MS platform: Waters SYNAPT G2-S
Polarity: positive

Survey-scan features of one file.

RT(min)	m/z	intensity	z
5.52	163.111	2.6e2	-
5.53	163.075	3.3e2	-
5.53	280.096	3.1e2	-
5.53	105.069	3.1e2	-
5.53	220.177	2.4e2	-
5.53	125.060	2.7e2	-
5.53	179.063	3.7e2	-
5.53	117.069	3.2e2	-
5.53	203.179	2.4e2	-
5.54	429.092	2.8e2	-
5.54	221.153	2.4e2	-
5.55	162.100	3.2e2	-
5.55	505.105	2.7e2	-
5.55	280.097	2.6e2	-
5.55	133.100	3.2e2	-
5.55	205.158	2.9e2	-
5.56	186.184	3.0e2	-
5.56	178.131	2.8e2	-
5.57	519.136	4.4e2	-
5.57	235.168	3.9e2	-
5.57	125.060	2.5e2	-
5.58	135.116	2.4e2	-
5.58	133.065	2.8e2	-
5.58	79.054	2.6e2	-
5.59	169.088	2.5e2	-
5.60	105.033	4.2e2	-
5.60	187.126	3.1e2	-
5.60	199.183	3.0e2	-
5.60	117.070	3.2e2	-
5.60	123.044	3.3e2	-
5.63	199.180	3.1e2	-
5.63	179.063	4.3e2	-
5.63	221.152	4.1e2	-
5.64	133.064	3.1e2	-
5.64	445.118	3.2e2	-
5.64	121.064	3.2e2	-
5.64	159.116	4.1e2	-
5.65	159.113	2.9e2	-
5.65	197.118	2.8e2	-
5.65	178.131	2.8e2	-
5.65	221.155	3.3e2	-
5.66	91.054	2.4e2	-
5.66	122.059	3.8e2	-
5.66	119.084	3.0e2	-
5.66	251.120	2.8e2	-
5.66	505.098	3.4e2	-
5.67	149.133	2.5e2	-
5.67	179.063	3.2e2	-
5.67	169.087	2.6e2	-
5.68	119.086	2.8e2	-
5.68	77.039	2.4e2	-
5.68	131.085	2.7e2	-
5.68	446.119	2.4e2	1
5.69	136.020	3.7e2	-
5.69	91.054	2.7e2	-
5.69	105.069	2.4e2	-
5.69	179.063	2.7e2	-
5.69	519.137	2.4e2	-
5.70	187.125	4.1e2	-
5.70	355.072	3.8e2	-
5.71	105.033	3.4e2	-
5.71	341.015	2.9e2	-
5.72	163.075	4.2e2	-
5.72	505.099	2.5e2	-
5.72	123.046	2.5e2	-
5.72	519.131	2.4e2	-
5.73	158.095	2.9e2	-
5.73	173.129	2.5e2	-
5.73	504.105	3.3e2	-
5.73	199.179	2.9e2	-
5.74	136.022	3.3e2	-
5.74	207.173	2.4e2	-
5.74	133.064	3.4e2	-
5.74	175.150	3.2e2	-
5.74	105.070	3.2e2	-
5.74	503.111	2.7e2	-
5.75	107.085	2.5e2	-
5.76	503.099	4.4e2	-
5.76	235.168	3.4e2	-
5.76	163.112	2.4e2	-
5.76	105.033	3.4e2	-
5.77	445.112	3.9e2	-
5.77	505.103	2.8e2	-
5.77	371.100	2.4e2	-
5.78	504.095	2.9e2	-
5.78	203.144	3.3e2	-
5.78	179.063	3.1e2	-
5.78	159.117	2.6e2	-
5.78	429.087	3.2e2	-
5.79	105.069	2.6e2	-
5.79	163.076	3.6e2	-
5.80	235.170	2.6e2	-
5.80	205.157	2.5e2	-
5.81	187.125	3.2e2	-
5.81	504.103	3.0e2	-
5.81	162.098	2.4e2	-
5.84	79.054	3.2e2	-
5.84	505.103	2.5e2	-
5.84	519.131	2.4e2	-
5.84	105.033	2.7e2	-
